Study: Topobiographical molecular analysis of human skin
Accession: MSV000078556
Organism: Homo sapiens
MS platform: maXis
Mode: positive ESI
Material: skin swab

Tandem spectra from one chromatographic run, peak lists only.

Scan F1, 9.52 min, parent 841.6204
M/Z: 115.1130,173.1548,231.1978,283.2581,588.4654,838.6329,839.1401,839.6398,840.0678,841.6123
rel_int: 0.10,0.13,0.09,0.09,0.10,0.75,1.00,0.70,0.10,0.47

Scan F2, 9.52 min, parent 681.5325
M/Z: 115.1118,173.1541,231.1959,269.7190,298.7405,327.7593,356.7815,678.5034,679.0072,681.5312
rel_int: 0.43,0.87,0.69,0.29,0.54,0.27,0.53,0.97,0.66,1.00

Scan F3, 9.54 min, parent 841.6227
M/Z: 115.1101,117.0929,173.1536,174.1564,175.1325,231.1941,838.6325,839.1361,839.6357,841.6143
rel_int: 0.13,0.11,0.54,0.11,0.10,0.12,0.68,1.00,0.60,0.75

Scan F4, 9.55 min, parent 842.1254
M/Z: 115.1136,117.0906,173.1532,174.1572,231.1935,838.6326,839.1354,839.6375,840.1397,842.1160
rel_int: 0.07,0.05,0.17,0.05,0.07,0.76,1.00,0.60,0.33,0.32

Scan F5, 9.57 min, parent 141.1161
M/Z: 98.0707,99.9707,112.0872,113.0820,115.9637,116.9700,121.0399,141.1134
rel_int: 0.04,0.03,0.19,0.04,0.04,0.04,0.04,1.00

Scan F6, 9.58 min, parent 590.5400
M/Z: 117.0904,255.2310,256.2327,283.2630,321.2415,573.5068,574.5143,587.4639,588.4653,590.5349
rel_int: 0.15,1.00,0.21,0.38,0.14,0.23,0.15,0.26,0.22,0.15

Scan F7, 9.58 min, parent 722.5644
M/Z: 117.0904,173.1508,233.1760,283.2612,718.6112,719.6219,720.4586,720.5369,720.5821,720.6338
rel_int: 0.77,1.00,0.68,0.59,0.54,0.71,0.52,0.64,0.93,0.68

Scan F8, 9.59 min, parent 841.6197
M/Z: 115.1117,117.0911,173.1546,175.1328,231.1950,233.1769,838.6334,839.1369,839.6401,841.6177
rel_int: 0.14,0.12,0.16,0.05,0.09,0.06,0.80,1.00,0.65,0.48

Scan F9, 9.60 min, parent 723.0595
M/Z: 115.1125,175.1356,283.2600,714.0438,719.6232,720.5557,720.6215,721.3261,721.5110,723.0495
rel_int: 0.15,0.14,0.20,0.23,0.14,0.19,0.13,0.31,0.15,1.00

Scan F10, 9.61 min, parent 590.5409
M/Z: 199.1655,227.1967,228.2058,241.2157,255.2317,256.2348,283.2623,573.5052,587.4623,590.5350
rel_int: 0.06,0.07,0.06,0.07,1.00,0.12,0.24,0.10,0.07,0.20

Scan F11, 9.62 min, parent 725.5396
M/Z: 115.1119,117.0922,173.1537,231.1947,714.5389,722.4714,722.5528,723.0538,723.5557,725.5292
rel_int: 0.10,0.09,0.20,0.08,0.09,0.06,0.90,1.00,0.46,0.49

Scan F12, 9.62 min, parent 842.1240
M/Z: 115.1127,117.0912,173.1533,231.1950,233.1742,838.6349,839.1356,839.6404,840.1369,842.1202
rel_int: 0.07,0.09,0.23,0.10,0.07,0.70,1.00,0.59,0.26,0.32

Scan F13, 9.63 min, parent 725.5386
M/Z: 115.1111,117.0920,173.1532,231.1990,714.0462,715.0494,722.5519,723.0531,723.5558,725.5305
rel_int: 0.13,0.09,0.15,0.05,0.07,0.05,0.97,1.00,0.66,0.53

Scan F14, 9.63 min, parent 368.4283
M/Z: 300.2024,326.3279,350.2948,366.1390,368.4245
rel_int: 0.05,0.04,0.05,0.18,1.00

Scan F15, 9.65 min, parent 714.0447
M/Z: 115.1135,173.1526,174.1607,175.1323,177.0906,231.1990,327.7603,347.2776,710.5559,714.0421
rel_int: 0.20,0.41,0.13,0.18,0.17,0.18,0.22,0.15,0.17,1.00

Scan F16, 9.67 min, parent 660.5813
M/Z: 225.1904,237.2328,281.2480,282.2576,309.2792,575.4702,643.5460,657.5252,658.4165,660.5767
rel_int: 0.17,0.16,1.00,0.17,0.16,0.15,0.16,0.16,0.15,0.96

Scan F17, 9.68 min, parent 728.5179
M/Z: 115.1116,173.1532,231.1962,243.1770,685.4357,725.0296,725.5314,726.0332,726.5353,728.5074
rel_int: 0.04,0.08,0.03,0.03,0.03,0.73,1.00,0.61,0.21,0.26

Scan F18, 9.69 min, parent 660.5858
M/Z: 173.1522,262.1392,269.7289,281.2470,282.2503,283.2540,309.2816,575.4742,644.5504,660.5800
rel_int: 0.22,0.12,0.18,0.71,0.25,0.15,0.24,0.12,0.12,1.00

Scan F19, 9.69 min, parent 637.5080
M/Z: 173.1559,175.1339,227.1977,241.1733,283.2629,301.2054,338.2872,593.7588,634.7746,637.5016
rel_int: 0.15,0.14,0.10,0.08,0.09,0.09,0.09,0.09,0.09,1.00

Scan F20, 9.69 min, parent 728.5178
M/Z: 115.1115,173.1534,214.1555,231.1942,724.5559,725.0286,725.5305,726.0302,726.5331,728.5071
rel_int: 0.04,0.06,0.04,0.04,0.03,0.67,1.00,0.59,0.21,0.20

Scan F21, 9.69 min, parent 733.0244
M/Z: 115.1101,173.1557,269.2444,283.2469,728.5018,729.0128,729.5048,729.7717,730.5309,733.0146
rel_int: 0.21,0.18,0.30,0.14,0.09,0.27,0.17,0.13,0.09,1.00

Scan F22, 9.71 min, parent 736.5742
M/Z: 115.1097,135.1161,173.1544,255.2320,269.2416,733.0182,733.5187,734.0172,734.5333,735.0366
rel_int: 0.17,0.15,0.19,0.15,0.24,1.00,0.77,0.45,0.37,0.36

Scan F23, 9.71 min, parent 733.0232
M/Z: 173.1522,227.1993,269.2467,281.2505,283.2649,289.2364,729.0123,729.5109,730.0004,733.0145
rel_int: 0.13,0.11,0.25,0.11,0.11,0.11,0.40,0.26,0.24,1.00

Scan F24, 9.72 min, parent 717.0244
M/Z: 115.1112,173.1544,231.1954,233.1755,269.7209,298.7402,714.0402,714.5417,715.0413,717.0159
rel_int: 0.35,1.00,0.41,0.22,0.26,0.22,0.98,0.95,0.51,0.34

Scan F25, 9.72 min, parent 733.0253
M/Z: 117.0928,173.1549,233.1719,269.2476,345.2933,729.0159,729.5176,730.0045,730.5251,733.0178
rel_int: 0.13,0.26,0.10,0.22,0.10,0.36,0.35,0.15,0.15,1.00

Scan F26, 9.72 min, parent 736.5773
M/Z: 115.1115,117.0896,173.1495,269.2480,694.4589,733.0172,733.5210,734.0210,734.5256,736.5703
rel_int: 0.14,0.13,0.13,0.29,0.12,0.39,0.76,0.66,0.24,1.00

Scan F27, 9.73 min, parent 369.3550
M/Z: 107.9709,161.1308,163.1496,193.1985,203.0425,203.1814,229.1982,245.0236,258.2336,367.1436
rel_int: 0.62,1.00,0.73,0.59,0.59,0.73,0.62,0.70,0.65,0.70

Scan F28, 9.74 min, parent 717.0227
M/Z: 115.1117,117.0901,173.1540,231.1955,233.1738,269.7174,714.0379,714.5386,715.0428,717.0162
rel_int: 0.37,0.21,0.70,0.30,0.23,0.25,1.00,0.87,0.51,0.33

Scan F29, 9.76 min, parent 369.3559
M/Z: 107.0797,133.1018,147.1170,161.1370,175.1469,177.1668,215.1796,303.1552,320.8814,369.3532
rel_int: 0.30,0.32,0.58,0.54,0.28,0.31,0.46,0.34,0.30,1.00

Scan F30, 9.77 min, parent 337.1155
M/Z: 105.0356,209.1534,304.3229
rel_int: 0.96,1.00,0.83

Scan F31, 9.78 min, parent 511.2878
M/Z: 139.1157,142.9391,144.9312,160.9476,215.1794,251.2052,257.2453,299.2091,384.7447,465.3783
rel_int: 0.07,1.00,0.07,0.05,0.06,0.07,0.08,0.06,0.06,0.08

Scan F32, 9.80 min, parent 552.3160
M/Z: 113.0597,136.1163,142.9380,296.3395,445.1282,511.2817,512.2777,529.2952,533.4506,550.6292
rel_int: 0.12,0.09,1.00,0.09,0.09,0.57,0.15,0.15,0.09,0.28

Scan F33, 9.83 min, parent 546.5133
M/Z: 169.1950,221.1331,227.2011,255.2303,256.2351,283.2631,284.2657,529.4905,530.4876,531.4932
rel_int: 0.11,0.07,0.09,1.00,0.22,0.15,0.13,0.15,0.09,0.07

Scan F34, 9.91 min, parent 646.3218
M/Z: 115.9629,117.9596,213.9297,236.9467,238.9422,254.9594,256.9539,425.2631,466.2953,564.2680
rel_int: 0.47,0.48,0.17,1.00,0.33,0.46,0.52,0.18,0.19,0.22
